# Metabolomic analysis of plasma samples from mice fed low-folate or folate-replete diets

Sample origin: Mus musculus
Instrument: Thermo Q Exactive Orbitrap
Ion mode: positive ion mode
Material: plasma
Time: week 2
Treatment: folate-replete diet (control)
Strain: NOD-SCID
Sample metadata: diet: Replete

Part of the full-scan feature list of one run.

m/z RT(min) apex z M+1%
244.129 8.07 2.1e6 1 11
250.051 8.09 1.7e6 - -
166.053 8.17 7.1e6 - -
203.139 8.17 2.2e6 1 10
175.108 8.21 5.1e6 1 8
144.982 8.23 4.8e6 - -
104.071 8.23 2.1e6 - -
166.053 8.27 1.8e7 1 5
188.035 8.27 3.3e6 - -
149.027 8.27 2.6e6 1 6
247.129 8.35 5.1e6 1 11
234.077 8.41 8.1e6 1 7
88.076 8.43 3.4e6 1 5
205.068 8.43 1.3e6 - -
106.086 8.44 4.5e7 1 4
259.092 8.50 1.6e6 1 9
241.130 8.54 3.2e6 1 11
203.053 8.56 5.8e6 1 7
174.087 8.58 2.9e6 1 8
200.103 8.60 1.7e7 1 8
302.071 8.72 1.3e7 1 6
301.074 8.72 3.1e6 - -
713.065 8.74 1.4e6 - -
386.146 8.76 8.1e6 1 14
385.149 8.76 1.9e6 - -
338.050 8.76 1.2e6 - -
711.069 8.76 1.2e6 - -
162.076 8.76 1.1e6 - -
198.097 8.78 6.8e6 1 6
180.087 8.78 3.1e6 - -
282.118 8.78 3.0e6 1 11
252.108 8.78 1.7e6 - -
145.050 8.78 1.1e6 - -
85.028 8.78 1.1e6 - -
212.095 8.80 1.4e8 1 8
307.026 8.80 4.4e6 - -
306.030 8.80 1.1e6 - -
203.053 8.81 3.1e7 1 6
244.079 8.81 2.8e6 - -
120.066 8.83 7.3e7 1 4
102.055 8.83 1.9e7 1 4
391.101 8.83 1.3e7 1 14
74.060 8.83 1.2e7 1 3
125.076 8.83 7.0e6 - -
390.105 8.83 3.1e6 - -
488.177 8.83 2.4e6 1 17
407.075 8.83 2.3e6 1 20
107.065 8.83 1.5e6 - -
286.139 8.83 1.2e6 - -
868.513 8.83 1.2e6 - -
336.087 8.87 3.7e6 - -
78.067 8.87 1.2e6 - -
156.077 8.89 1.8e8 1 7
110.071 8.89 2.4e7 1 6
118.079 8.89 1.6e7 - -
258.092 8.89 1.2e6 - -
165.088 8.91 6.4e7 - -
178.059 8.91 3.3e6 - -
164.085 8.91 2.9e6 - -
104.107 8.91 2.7e6 - -
446.159 8.91 2.6e6 - -
362.083 8.91 2.6e6 - -
258.124 8.91 2.4e6 - -
132.070 8.91 1.9e6 - -
125.000 8.91 1.8e6 - -
259.107 8.91 1.5e6 - -
187.070 8.91 1.3e6 - -
132.081 8.93 4.1e6 - -
258.121 8.93 1.7e6 - -
164.091 8.93 1.3e6 - -
343.164 8.95 2.5e6 1 14
157.074 8.95 1.8e6 - -
515.212 8.95 1.2e6 - -
132.077 8.97 9.0e8 1 4
258.110 8.97 3.9e8 1 9
280.092 8.97 1.8e7 1 8
133.074 8.97 1.0e7 1 6
114.066 8.97 3.8e6 - -
296.066 8.97 2.7e6 - -
263.146 8.97 1.9e6 - -
389.179 8.97 1.8e6 - -
873.278 8.97 1.2e6 - -
133.080 8.99 4.1e7 1 1
184.073 8.99 2.8e6 - -
468.141 8.99 1.3e6 - -
90.055 9.01 2.9e7 1 4
441.162 9.01 5.7e6 - -
132.118 9.03 2.7e6 - -
94.062 9.06 2.6e6 - -
86.060 9.06 1.6e6 - -
442.166 9.06 1.2e6 - -
132.066 9.08 2.7e7 1 5
129.066 9.08 2.4e6 - -
458.167 9.08 1.8e6 - -
135.102 9.10 6.7e6 - -
217.129 9.10 1.6e6 - -
230.096 9.12 6.2e6 1 10
390.105 9.12 4.0e6 - -
281.030 9.12 2.1e6 - -
203.053 9.14 3.9e7 1 7
391.101 9.14 1.6e7 1 15
307.026 9.14 5.9e6 1 7
306.030 9.14 1.4e6 - -
602.190 9.14 1.3e6 - -
386.146 9.16 5.1e6 1 15
244.079 9.16 3.7e6 1 8
616.175 9.16 1.5e6 1 49
385.149 9.16 1.3e6 - -
234.077 9.18 1.1e7 1 8
304.150 9.18 7.2e6 1 11
407.075 9.18 2.2e6 1 19
309.129 9.20 3.8e6 1 15
250.051 9.20 1.5e6 - -
189.123 9.24 2.9e6 - -
130.044 9.24 1.3e6 - -
787.860 9.24 1.3e6 - -
146.093 9.26 2.3e6 1 12
152.032 9.26 2.2e6 - -
169.058 9.28 1.9e7 1 6
151.048 9.28 4.5e6 - -
229.118 9.28 3.4e6 - -
185.032 9.28 1.4e6 - -
130.054 9.30 2.3e6 - -
191.040 9.30 1.2e6 - -
135.102 9.32 7.4e6 - -
89.060 9.32 1.1e6 - -
84.044 9.33 2.7e7 1 4
131.053 9.33 1.8e7 1 2
311.124 9.33 1.3e6 - -
130.050 9.35 3.3e8 1 0
147.076 9.35 3.1e8 1 0
148.080 9.35 1.7e7 1 11
101.071 9.35 9.3e6 1 4
171.076 9.35 6.4e6 1 8
148.074 9.35 2.2e6 - -
190.119 9.39 1.5e6 - -
131.047 9.39 1.2e6 - -
135.102 9.41 6.8e6 - -
73.065 9.41 1.3e6 - -
130.046 9.43 1.1e6 - -
146.980 9.45 1.5e6 - -
126.022 9.47 3.9e7 1 2
773.075 9.47 1.2e6 1 23
251.036 9.49 1.1e6 - -
133.061 9.51 5.6e6 1 4
176.103 9.53 2.4e6 - -
135.102 9.55 7.1e6 - -
365.105 9.55 3.3e6 1 13
148.004 9.55 1.2e6 - -
118.086 9.59 1.9e6 - -
204.134 9.59 1.6e6 1 8
155.043 9.59 1.3e6 - -
144.982 9.61 4.1e6 1 5
227.114 9.66 1.6e6 1 10
234.077 9.72 6.4e6 1 8
219.098 9.72 4.5e6 1 9
250.051 9.74 1.5e6 - -
599.614 9.78 3.5e6 3 86
399.144 9.78 1.5e6 1 15
118.061 9.80 1.2e7 1 3
106.050 9.80 8.2e6 1 4
898.917 9.80 3.5e6 2 93
606.942 9.80 1.4e6 3 97
76.039 9.80 1.3e6 - -
175.071 9.80 1.1e6 - -
110.057 9.82 2.0e6 - -
148.060 9.92 9.7e6 1 6
154.074 9.92 8.1e6 - -
214.059 9.92 3.3e6 1 7
136.064 9.92 3.2e6 - -
70.065 9.92 1.4e6 - -
114.055 9.92 1.4e6 - -
159.076 9.94 1.5e8 1 7
176.103 9.94 1.2e8 1 7
198.085 9.94 3.1e7 1 6
184.073 9.94 9.4e6 1 5
113.071 9.94 7.2e6 1 5
116.071 9.94 2.4e6 - -
115.087 9.94 2.0e6 - -
249.108 9.94 1.7e6 - -
141.066 9.94 1.3e6 - -
220.067 9.94 1.2e6 - -
133.097 9.94 1.2e6 - -
351.198 9.94 1.1e6 - -
387.190 9.94 1.1e6 1 18
373.180 9.96 1.6e6 1 14
177.100 9.96 1.3e6 - -
159.083 10.00 1.1e6 - -
144.982 10.06 4.0e6 - -
162.076 10.10 7.7e6 1 6
144.066 10.10 4.1e6 1 7
139.055 10.12 2.6e6 - -
243.109 10.18 1.3e6 1 11
104.107 10.22 2.5e7 - -
146.980 10.22 1.8e6 - -
286.151 10.25 4.0e6 1 11
276.119 10.31 2.0e7 1 11
298.101 10.31 2.8e6 1 12
104.107 10.33 6.3e7 1 6
212.043 10.33 2.6e6 - -
205.082 10.35 3.8e6 1 7
305.145 10.37 3.3e6 1 11
250.051 10.49 1.5e6 - -
156.077 10.51 6.1e6 - -
262.140 10.63 3.6e6 1 10
235.092 10.63 2.7e6 1 9
284.121 10.63 1.2e6 - -
241.031 10.65 5.7e6 1 6
249.045 10.65 2.4e6 - -
263.013 10.65 1.8e6 - -
245.038 10.65 1.8e6 - -
276.155 10.73 4.7e6 1 11
262.103 10.75 1.5e6 - -
337.171 11.18 2.3e6 1 12
254.161 11.37 1.9e6 - -
203.150 11.45 6.2e6 1 9
427.094 11.55 7.0e6 1 15
449.077 11.57 1.2e6 - -
370.073 11.65 2.3e6 1 12
304.161 11.67 7.6e6 1 13
276.155 11.69 6.3e6 1 12
613.157 12.07 1.2e6 1 23
619.165 12.09 1.6e6 1 24
234.077 12.16 2.0e6 - -
189.160 12.24 2.2e6 1 9
215.016 12.52 5.5e6 1 7
191.139 12.54 8.7e6 1 9
160.076 12.54 2.3e6 1 13
115.087 12.62 2.4e6 1 5
133.097 12.64 1.1e7 1 6
116.071 12.64 9.4e6 1 6
189.135 12.65 1.4e6 - -
247.166 12.79 2.0e6 - -
130.086 12.87 1.2e6 - -
161.128 12.89 4.7e6 1 7
234.077 12.91 2.2e6 1 8
147.113 13.58 5.5e7 1 0
130.086 13.58 4.5e7 1 7
84.081 13.58 4.6e6 1 6
148.116 13.58 3.6e6 - -
129.102 13.60 1.9e6 1 7
137.103 13.62 2.8e6 - -
155.127 13.64 3.6e6 - -
169.095 13.66 3.3e6 - -
191.077 13.70 1.8e6 1 7
131.090 13.76 1.9e6 - -
175.119 14.10 1.3e8 1 6
197.101 14.10 2.3e6 - -
176.116 14.10 1.9e6 1 6
158.092 14.12 2.3e6 1 6
130.098 14.14 1.6e6 1 6
185.127 14.18 1.7e7 - -
149.023 16.07 1.3e6 - -
214.091 16.49 1.6e6 - -
144.982 16.84 1.3e6 - -
212.095 17.26 3.6e7 1 7
128.953 17.34 2.3e6 - -
250.051 17.47 1.8e6 1 8
144.982 17.61 1.4e6 - -
234.077 17.63 6.3e6 1 7
128.914 17.81 1.2e6 - -
128.949 17.82 2.0e6 - -
213.146 17.84 2.2e6 1 15
128.960 17.84 2.1e6 - -
213.110 17.84 1.3e6 - -
486.864 17.88 4.1e6 - -
128.948 17.88 3.1e6 - -
235.921 17.88 2.9e6 - -
698.765 17.88 1.9e6 - -
632.846 17.88 1.8e6 1 13
499.828 17.88 1.8e6 - -
720.774 17.88 1.8e6 1 13
128.915 17.88 1.5e6 - -
822.793 17.88 1.5e6 - -
550.838 17.88 1.2e6 - -
413.860 17.88 1.1e6 - -
612.837 17.88 1.1e6 - -
274.910 17.90 9.9e7 1 2
340.882 17.90 5.1e7 - -
380.874 17.90 3.3e7 1 3
168.946 17.90 2.9e7 1 1
446.846 17.90 2.4e7 1 5
486.839 17.90 1.4e7 1 5
552.811 17.90 1.3e7 1 7
402.882 17.90 8.8e6 - -
658.774 17.90 6.3e6 1 9
508.847 17.90 5.9e6 1 6
592.803 17.90 5.8e6 1 6
530.829 17.90 5.0e6 1 9
252.928 17.90 4.5e6 - -
592.829 17.90 4.5e6 1 7
636.792 17.90 3.3e6 1 8
654.828 17.90 3.2e6 1 13
354.895 17.90 2.8e6 - -
698.792 17.90 2.8e6 1 8
738.811 17.90 1.9e6 - -
541.820 17.90 1.9e6 - -
605.792 17.90 1.7e6 - -
906.775 17.90 1.6e6 - -
435.855 17.90 1.5e6 - -
782.774 17.90 1.4e6 - -
804.757 17.90 1.4e6 - -
236.922 17.90 1.4e6 - -
665.820 17.90 1.3e6 - -
519.839 17.90 1.3e6 - -
678.768 17.90 1.2e6 - -
742.756 17.90 1.2e6 - -
561.828 17.90 1.1e6 - -
128.953 17.92 4.1e8 1 1
318.900 17.92 9.6e6 - -
424.864 17.92 9.2e6 1 5
208.939 17.92 7.9e6 - -
296.918 17.92 4.9e6 1 4
157.084 17.92 3.5e6 - -
420.867 17.92 3.1e6 - -
548.865 17.92 1.6e6 - -
716.828 17.92 1.6e6 1 14
398.884 17.92 1.6e6 - -
581.837 17.92 1.4e6 - -
234.918 17.94 9.8e7 - -
358.892 17.94 4.6e6 1 5
570.846 17.94 3.8e6 1 9
614.810 17.94 3.7e6 - -
464.882 17.94 3.5e6 1 7
676.809 17.94 3.1e6 - -
760.791 17.94 1.4e6 - -
212.936 17.94 1.4e6 - -
466.841 17.94 1.3e6 - -
171.099 17.94 1.1e6 - -
623.828 17.94 1.1e6 - -
314.902 17.96 7.1e6 - -
128.958 17.96 2.9e6 - -
128.949 17.96 2.6e6 - -
764.737 17.96 2.2e6 - -
341.885 17.96 1.8e6 - -
128.947 17.98 1.2e6 - -
212.033 18.05 2.6e6 - -
135.102 18.13 6.2e6 - -
258.936 18.23 1.4e6 - -
73.065 18.25 1.1e6 - -
112.980 18.27 1.6e6 - -
250.892 18.27 1.6e6 - -
290.884 18.29 1.4e6 - -
144.928 18.33 1.3e7 1 1
78.956 18.37 1.4e6 - -
160.901 18.41 1.2e7 1 1
243.981 18.41 1.5e6 1 6
94.930 18.45 3.2e6 - -
176.875 18.47 6.0e6 1 1
250.051 18.49 9.8e6 1 7
144.982 18.83 1.2e6 - -
144.982 19.56 1.2e6 - -
213.098 19.79 3.1e6 - -
171.113 19.79 1.3e6 1 10
118.086 19.79 1.1e6 - -
234.077 19.87 7.1e6 - -
214.091 19.95 1.9e6 1 7
212.095 19.99 4.2e7 - -
